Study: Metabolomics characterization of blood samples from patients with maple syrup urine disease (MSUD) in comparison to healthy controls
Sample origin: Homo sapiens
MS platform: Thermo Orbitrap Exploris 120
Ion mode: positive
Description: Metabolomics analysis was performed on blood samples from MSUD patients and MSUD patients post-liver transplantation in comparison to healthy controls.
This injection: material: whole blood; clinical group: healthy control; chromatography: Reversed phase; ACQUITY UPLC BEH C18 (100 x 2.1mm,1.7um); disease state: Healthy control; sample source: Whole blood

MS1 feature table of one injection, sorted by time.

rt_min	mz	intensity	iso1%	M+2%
0.43	303.9369	2.7e5	-	-
0.43	476.8664	2.6e5	-	-
0.43	157.0175	1.9e5	-	-
0.43	380.8968	1.8e5	-	-
0.43	514.9195	1.7e5	-	-
0.43	414.8835	1.7e5	-	-
0.44	147.1685	1.6e6	-	-
0.44	364.9190	7.8e5	-	-
0.44	426.9008	4.0e5	-	-
0.44	312.9203	2.6e5	-	-
0.44	287.0573	2.2e5	-	-
0.44	244.2496	1.9e5	-	-
0.44	215.0877	2.5e5	-	-
0.44	266.9236	2.4e5	-	-
0.44	136.9696	2.3e5	-	-
0.44	268.9604	7.5e5	25	32
0.44	284.9340	5.4e5	31	43
0.44	282.9009	5.2e5	-	-
0.44	284.9383	4.9e5	-	-
0.44	266.9276	4.9e5	-	-
0.44	154.9801	4.5e5	-	-
0.44	300.9117	4.1e5	-	-
0.44	318.9373	3.9e5	-	-
0.44	436.8740	2.8e5	-	-
0.44	298.8790	2.7e5	-	-
0.44	398.9184	2.6e5	-	-
0.44	548.8317	2.5e5	-	-
0.44	616.8193	2.2e5	-	-
0.44	716.7500	1.9e5	-	-
0.44	532.8568	1.8e5	-	-
0.45	502.8350	1.0e6	27	48
0.45	518.8105	9.6e5	23	48
0.45	434.8502	8.8e5	18	22
0.45	350.8889	7.1e5	-	-
0.45	334.9105	7.0e5	31	45
0.45	486.8605	6.9e5	-	-
0.45	204.9569	6.9e5	-	-
0.45	418.8742	6.7e5	-	-
0.45	366.8623	6.3e5	-	-
0.45	450.8242	6.2e5	-	-
0.45	534.7873	6.0e5	-	-
0.45	570.8228	5.7e5	-	-
0.45	152.9471	5.6e5	-	-
0.45	654.7855	5.5e5	-	-
0.45	402.8986	4.6e5	27	-
0.45	638.8106	3.9e5	-	-
0.45	554.8481	3.3e5	-	-
0.45	352.8823	3.3e5	-	-
0.45	550.7634	3.2e5	-	-
0.45	488.8578	2.7e5	-	-
0.45	168.9210	2.6e5	-	-
0.45	706.7979	2.6e5	-	-
0.45	806.7347	2.5e5	-	-
0.45	470.8863	2.5e5	-	-
0.45	368.8604	2.4e5	-	-
0.45	254.8805	2.4e5	-	-
0.45	382.8404	2.4e5	-	-
0.45	618.7489	2.2e5	-	-
0.45	420.8703	2.2e5	-	-
0.45	724.7702	2.2e5	-	-
0.45	452.8218	1.9e5	-	-
0.45	768.7677	1.7e5	-	-
0.45	372.8793	1.7e6	15	26
0.45	252.8824	1.5e6	-	-
0.45	356.9056	7.4e5	-	-
0.45	338.8419	7.3e5	-	-
0.45	220.9345	7.0e5	-	-
0.45	586.7983	6.3e5	25	44
0.45	220.9309	5.3e5	-	-
0.45	324.8621	5.1e5	-	-
0.45	508.8547	4.8e5	-	-
0.45	602.7739	4.7e5	-	-
0.45	738.7473	4.6e5	-	-
0.45	670.7600	4.4e5	-	-
0.45	424.8931	4.3e5	-	-
0.45	272.9445	4.2e5	-	-
0.45	722.7726	3.3e5	-	-
0.45	309.1251	3.1e5	-	-
0.45	754.7212	2.8e5	-	-
0.45	656.7826	2.7e5	-	-
0.45	686.7348	2.6e5	-	-
0.45	572.8199	2.6e5	-	-
0.45	790.7590	2.5e5	-	-
0.45	170.9576	2.0e5	-	-
0.45	576.8422	2.0e5	-	-
0.45	604.7713	1.9e5	-	-
0.45	822.7099	1.9e5	-	-
0.45	672.7572	1.9e5	-	-
0.45	574.7517	1.9e5	-	-
0.45	622.8365	1.9e5	-	-
0.45	756.7221	1.7e5	-	-
0.45	784.7383	1.6e5	-	-
0.45	740.7461	1.6e5	-	-
0.46	440.8671	1.5e6	18	29
0.46	540.8036	1.5e6	17	42
0.46	488.7919	1.4e6	-	-
0.46	556.7785	1.4e6	-	-
0.46	404.8299	1.3e6	-	-
0.46	524.8289	1.2e6	14	30
0.46	608.7909	1.0e6	-	-
0.46	624.7655	9.6e5	23	47
0.46	692.7529	8.3e5	22	51
0.46	708.7277	7.5e5	22	41
0.46	420.8050	6.7e5	-	-
0.46	572.7537	6.6e5	-	-
0.46	640.7402	6.5e5	-	-
0.46	592.8165	6.5e5	-	-
0.46	676.7785	5.9e5	-	-
0.46	187.1917	5.4e5	-	-
0.46	406.8250	5.3e5	-	-
0.46	776.7146	4.9e5	-	-
0.46	490.7889	4.9e5	-	-
0.46	760.7404	4.9e5	-	-
0.46	610.7883	4.2e5	-	-
0.46	744.7663	3.5e5	-	-
0.46	642.7382	3.2e5	-	-
0.46	792.6898	3.1e5	-	-
0.46	660.8037	3.1e5	-	-
0.46	504.7669	3.1e5	-	-
0.46	425.2146	3.0e5	-	-
0.46	724.7021	2.9e5	-	-
0.46	828.7279	2.6e5	-	-
0.46	860.6765	2.6e5	-	-
0.46	656.7149	2.2e5	-	-
0.46	762.7372	2.2e5	-	-
0.46	422.8031	2.1e5	-	-
0.46	392.8495	1.9e5	-	-
0.46	408.8235	1.9e5	-	-
0.46	594.8143	1.8e5	-	-
0.46	562.7971	1.7e6	-	-
0.46	428.8200	1.7e6	-	-
0.46	394.8740	1.5e6	-	-
0.46	594.7450	1.4e6	-	-
0.46	646.7587	1.3e6	-	-
0.46	444.7939	1.2e6	-	-
0.46	360.8327	1.2e6	-	-
0.46	174.9380	1.0e6	-	-
0.46	662.7325	1.0e6	-	-
0.46	462.8616	8.8e5	-	-
0.46	458.7699	8.6e5	-	-
0.46	546.8233	8.6e5	-	-
0.46	630.7845	8.3e5	-	-
0.46	730.7200	7.7e5	-	-
0.46	412.8460	7.2e5	-	-
0.46	528.7554	7.2e5	-	-
0.46	226.9515	7.0e5	-	-
0.46	714.7459	6.2e5	-	-
0.46	580.7690	5.8e5	-	-
0.46	558.7756	5.6e5	-	-
0.46	374.8084	5.6e5	-	-
0.46	480.8335	5.1e5	-	-
0.46	596.7431	5.0e5	-	-
0.46	678.7062	4.8e5	-	-
0.46	378.9001	4.1e5	-	-
0.46	648.7554	3.9e5	-	-
0.46	278.8695	3.7e5	-	-
0.46	614.8110	3.4e5	-	-
0.46	610.7190	3.1e5	-	-
0.46	328.8849	2.9e5	-	-
0.46	364.8602	2.5e5	-	-
0.46	800.7098	2.1e5	-	-
0.46	126.9208	2.1e5	-	-
0.46	794.6872	1.9e5	-	-
0.46	210.8821	1.8e5	-	-
0.46	374.9733	1.6e5	-	-
0.47	106.9508	1.3e6	-	-
0.47	90.9768	1.2e6	-	-
0.47	348.8267	4.3e5	-	-
0.47	294.8435	4.2e5	-	-
0.47	310.9128	3.9e5	-	-
0.47	244.9235	3.5e5	-	-
0.47	123.9280	3.4e5	-	-
0.47	212.8423	3.0e5	-	-
0.47	446.7924	1.9e5	-	-
0.47	772.7007	1.6e5	-	-
0.47	418.7908	1.6e6	-	-
0.47	500.7547	1.5e6	-	-
0.47	434.7647	1.1e6	-	-
0.47	502.7522	1.1e6	-	-
0.47	486.7783	9.4e5	-	-
0.47	468.8069	8.7e5	-	-
0.47	516.7282	8.1e5	-	-
0.47	402.8165	7.7e5	-	-
0.47	209.0089	7.1e5	-	-
0.47	180.9039	5.9e5	-	-
0.47	214.8499	5.0e5	-	-
0.47	470.8041	4.3e5	-	-
0.47	158.9641	3.8e5	-	-
0.47	452.8329	3.8e5	-	-
0.47	728.6342	3.8e5	-	-
0.47	294.8629	3.6e5	-	-
0.47	448.7410	3.5e5	-	-
0.47	328.8123	3.3e5	-	-
0.47	386.8426	3.1e5	-	-
0.47	364.8005	3.0e5	-	-
0.47	436.7623	3.0e5	-	-
0.47	660.6467	3.0e5	-	-
0.47	628.6987	2.9e5	-	-
0.47	450.7376	2.8e5	-	-
0.47	420.7883	2.2e5	-	-
0.48	400.8193	1.3e6	-	-
0.48	196.8778	1.3e6	-	-
0.48	474.7520	1.1e6	-	-
0.48	476.7493	1.0e6	-	-
0.48	332.8319	8.3e5	-	-
0.48	508.6969	8.2e5	-	-
0.48	193.0349	7.7e5	-	-
0.48	298.1874	7.7e5	-	-
0.48	326.8149	7.3e5	-	-
0.48	234.8937	7.0e5	-	-
0.48	558.7134	6.8e5	-	-
0.48	560.7107	5.6e5	-	-
0.48	350.8035	4.7e5	-	-
0.48	310.8372	4.6e5	-	-
0.48	576.6845	4.5e5	-	-
0.48	542.7399	4.1e5	-	-
0.48	618.6698	4.0e5	-	-
0.48	316.8579	4.0e5	-	-
0.48	644.6722	3.6e5	-	-
0.48	658.6486	3.3e5	-	-
0.48	718.6053	3.3e5	-	-
0.48	642.6753	3.1e5	-	-
0.48	312.8346	2.9e5	-	-
0.48	676.6267	2.8e5	-	-
0.48	302.8058	2.7e5	-	-
0.48	802.5680	2.4e5	-	-
0.48	700.6340	2.3e5	-	-
0.48	366.7773	2.1e5	-	-
0.48	286.1987	2.0e5	-	-
0.48	318.8552	2.0e5	-	-
0.48	231.2179	1.9e5	-	-
0.48	452.7583	1.6e5	-	-
0.48	492.7233	1.2e6	-	-
0.48	490.7259	1.2e6	-	-
0.48	390.7906	1.0e6	-	-
0.48	392.7878	8.7e5	-	-
0.48	223.0245	8.2e5	-	-
0.48	185.0686	8.0e5	-	-
0.48	506.6996	7.7e5	-	-
0.48	458.7783	6.0e5	-	-
0.48	112.0871	5.9e5	-	-
0.48	155.0791	5.9e5	-	-
0.48	410.7594	5.5e5	-	-
0.48	384.8454	5.2e5	-	-
0.48	169.0947	5.1e5	-	-
0.48	634.6434	4.5e5	-	-
0.48	574.6870	4.2e5	-	-
0.48	440.7093	4.1e5	-	-
0.48	478.7470	3.7e5	-	-
0.48	650.6175	3.6e5	-	-
0.48	374.8166	3.5e5	-	-
0.48	776.5635	3.1e5	-	-
0.48	80.9478	2.9e5	-	-
0.48	616.6722	2.9e5	-	-
0.48	252.8658	2.9e5	-	-
0.48	300.8083	2.8e5	-	-
0.48	598.6123	2.6e5	-	-
0.48	354.7717	2.4e5	-	-
0.48	760.5886	2.4e5	-	-
0.48	177.0611	2.4e5	-	-
0.48	726.5492	2.4e5	-	-
0.48	610.6377	2.3e5	-	-
0.48	720.6023	2.1e5	-	-
0.48	752.5564	2.0e5	-	-
0.48	716.6071	1.9e5	-	-
0.48	346.7403	1.7e5	-	-
0.48	408.7618	1.7e6	-	-
0.48	422.7385	1.7e6	-	-
0.48	482.6944	1.6e6	-	-
0.48	98.9191	1.5e6	-	-
0.48	424.7358	1.5e6	-	-
0.48	441.1885	1.3e6	-	-
0.48	194.0326	1.3e6	-	-
0.48	480.6971	1.1e6	-	-
0.48	466.7204	1.1e6	-	-
0.48	498.6684	1.1e6	-	-
0.48	216.0146	1.0e6	-	-
0.48	338.7770	9.7e5	-	-
0.48	231.9885	9.3e5	-	-
0.48	464.7231	9.0e5	-	-
0.48	496.6710	8.7e5	-	-
0.48	340.7743	8.5e5	-	-
0.48	484.6918	8.3e5	-	-
0.48	400.7302	8.1e5	-	-
0.48	322.8031	7.3e5	-	-
0.48	284.8138	7.2e5	-	-
0.48	324.8003	6.8e5	-	-
0.48	178.0587	6.6e5	-	-
0.48	470.6683	6.5e5	-	-
0.48	344.7221	6.5e5	-	-
0.48	500.6656	5.5e5	-	-
0.48	564.6585	5.3e5	-	-
0.48	450.7468	5.2e5	-	-
0.48	354.7510	5.1e5	-	-
0.48	460.7755	4.9e5	-	-
0.48	548.6847	4.9e5	-	-
0.48	448.7494	4.8e5	-	-
0.48	692.6019	4.6e5	-	-
0.48	558.6243	4.4e5	-	-
0.48	222.8679	4.4e5	-	-
0.48	270.8103	4.3e5	-	-
0.48	642.5861	4.3e5	-	-
0.48	632.6462	4.2e5	-	-
0.48	438.7123	4.0e5	-	-
0.48	708.5761	4.0e5	-	-
0.48	568.6531	4.0e5	-	-
0.48	640.5888	3.9e5	-	-
0.48	151.9511	3.7e5	-	-
0.48	430.6810	3.6e5	-	-
0.48	532.7119	3.6e5	-	-
0.48	348.7169	3.6e5	-	-
0.48	608.6414	3.5e5	-	-
0.48	552.6793	3.5e5	-	-
0.48	384.7560	3.5e5	-	-
0.48	364.7798	3.5e5	-	-
0.48	221.0662	3.4e5	-	-
0.48	572.6007	3.4e5	-	-
0.48	700.5446	3.3e5	-	-
0.48	710.5738	3.3e5	-	-
0.48	638.5913	3.3e5	-	-
0.48	632.5570	3.2e5	-	-
0.48	724.5505	3.2e5	-	-
0.48	514.6414	3.2e5	-	-
0.48	390.7014	3.2e5	-	-
0.48	308.8263	3.2e5	-	-
0.48	244.0111	3.1e5	-	-
0.48	198.8543	3.0e5	-	-
0.48	766.5348	3.0e5	-	-
0.48	260.8083	2.9e5	-	-
0.48	630.5600	2.9e5	-	-
0.48	440.7182	2.8e5	-	-
0.48	476.6603	2.8e5	-	-
0.48	180.8831	2.8e5	-	-
0.48	694.5989	2.8e5	-	-
0.48	381.1674	2.8e5	-	-
0.48	792.5379	2.7e5	-	-
0.48	648.6200	2.7e5	-	-
0.48	512.6439	2.6e5	-	-
0.48	216.9227	2.6e5	-	-
0.48	774.4771	2.5e5	-	-
0.48	622.6177	2.3e5	-	-
0.48	750.5589	2.3e5	-	-
0.48	768.5315	2.3e5	-	-
0.48	778.5607	2.3e5	-	-
0.48	652.6147	2.3e5	-	-
0.48	562.5720	2.1e5	-	-
0.48	286.7843	2.1e5	-	-
0.48	564.5696	1.9e5	-	-
0.48	344.7428	1.8e5	-	-
0.49	211.1417	1.7e6	-	-
0.49	238.8418	1.6e6	-	-
0.49	414.7069	1.6e6	-	-
0.49	398.7329	1.5e6	-	-
0.49	240.8389	1.2e6	-	-
0.49	245.2336	1.1e6	-	-
0.49	396.7356	1.1e6	-	-
0.49	330.7455	1.1e6	-	-
0.49	472.6655	9.9e5	-	-
0.49	213.2073	9.3e5	-	-
0.49	260.7608	8.9e5	-	-
0.49	328.7482	8.9e5	-	-
0.49	295.1030	8.7e5	-	-
0.49	199.0843	8.6e5	-	-
0.49	348.8058	8.3e5	-	-
0.49	488.6395	8.0e5	-	-
0.49	279.1291	8.0e5	-	-
0.49	196.8571	8.0e5	-	-
0.49	456.6917	7.5e5	-	-
0.49	346.7194	7.4e5	-	-
0.49	382.7589	7.4e5	-	-
0.49	416.7044	7.1e5	-	-
0.49	314.7715	6.9e5	-	-
0.49	312.7743	6.6e5	-	-
0.49	550.6820	6.5e5	-	-
0.49	566.6555	6.3e5	-	-
0.49	213.0748	6.3e5	-	-
0.49	152.0682	6.1e5	-	-
0.49	380.7617	6.1e5	-	-
0.49	404.6781	6.0e5	-	-
0.49	556.6269	6.0e5	-	-
0.49	474.6629	5.8e5	-	-
0.49	624.6145	5.7e5	-	-
0.49	540.6531	5.7e5	-	-
0.49	468.7178	5.5e5	-	-
0.49	356.7484	5.4e5	-	-
0.49	490.6367	5.4e5	-	-
0.49	183.1104	5.3e5	-	-
0.49	332.7429	5.2e5	-	-
0.49	534.7087	4.9e5	-	-
0.49	454.6944	4.8e5	-	-
0.49	486.6422	4.7e5	-	-
0.49	205.1547	4.4e5	-	-
0.49	168.0421	4.3e5	-	-
0.49	462.6368	4.3e5	-	-
0.49	334.8294	4.2e5	-	-
0.49	458.6889	4.2e5	-	-
0.49	402.6808	3.7e5	-	-
0.49	306.8292	3.6e5	-	-
0.49	542.6506	3.6e5	-	-
0.49	582.6289	3.5e5	-	-
